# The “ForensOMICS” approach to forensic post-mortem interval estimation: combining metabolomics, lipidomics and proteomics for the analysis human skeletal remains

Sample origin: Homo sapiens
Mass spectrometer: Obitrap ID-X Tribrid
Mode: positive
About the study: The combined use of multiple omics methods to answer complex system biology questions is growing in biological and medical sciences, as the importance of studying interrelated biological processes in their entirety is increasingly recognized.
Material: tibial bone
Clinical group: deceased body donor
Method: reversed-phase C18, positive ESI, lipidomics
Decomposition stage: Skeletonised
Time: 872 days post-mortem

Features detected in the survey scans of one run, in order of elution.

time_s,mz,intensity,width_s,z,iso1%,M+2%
807,841.523,1.3e6,4,-,-,-
807,577.365,1.1e6,2,-,-,-
807,766.654,1.1e6,6,-,-,-
807,950.723,9.8e5,3,-,-,-
807,611.388,9.7e5,15,-,-,-
807,578.747,8.5e5,8,-,-,-
807,776.573,7.4e5,2,-,-,-
807,1142.823,7.4e5,11,-,-,-
807,669.484,7.1e5,3,-,-,-
807,584.437,7.0e5,8,-,-,-
807,885.550,6.3e5,4,-,-,-
807,747.563,6.3e5,7,-,-,-
807,524.452,6.3e5,5,-,-,-
807,750.513,6.1e5,6,-,-,-
809,860.805,1.1e6,5,1,61,-
810,709.947,1.4e6,3,-,-,-
810,508.326,1.2e6,16,-,-,-
810,582.037,8.7e5,7,3,63,-
810,613.095,8.1e5,5,-,-,-
810,661.487,7.7e5,3,-,-,-
810,910.625,7.2e5,7,-,-,-
810,656.787,7.1e5,9,-,-,-
810,538.345,5.7e5,14,-,-,-
812,886.821,6.4e5,7,1,85,-
812,464.634,6.0e5,5,-,-,-
815,923.803,5.7e5,7,1,83,-
816,578.747,7.5e5,5,-,-,-
816,510.368,6.1e5,5,-,-,-
816,848.768,8.4e5,7,-,-,-
817,862.821,2.7e6,6,1,53,-
817,892.832,2.5e6,5,1,50,27
817,918.847,2.4e6,7,1,59,-
817,874.784,1.5e6,6,-,-,-
817,519.711,1.1e6,6,-,-,-
817,888.837,8.4e5,10,1,64,-
818,836.806,1.5e6,6,1,58,-
818,867.777,9.7e5,7,1,44,-
818,890.851,8.4e5,6,1,73,-
819,841.761,7.6e5,5,-,-,-
821,681.141,5.6e5,14,-,-,-
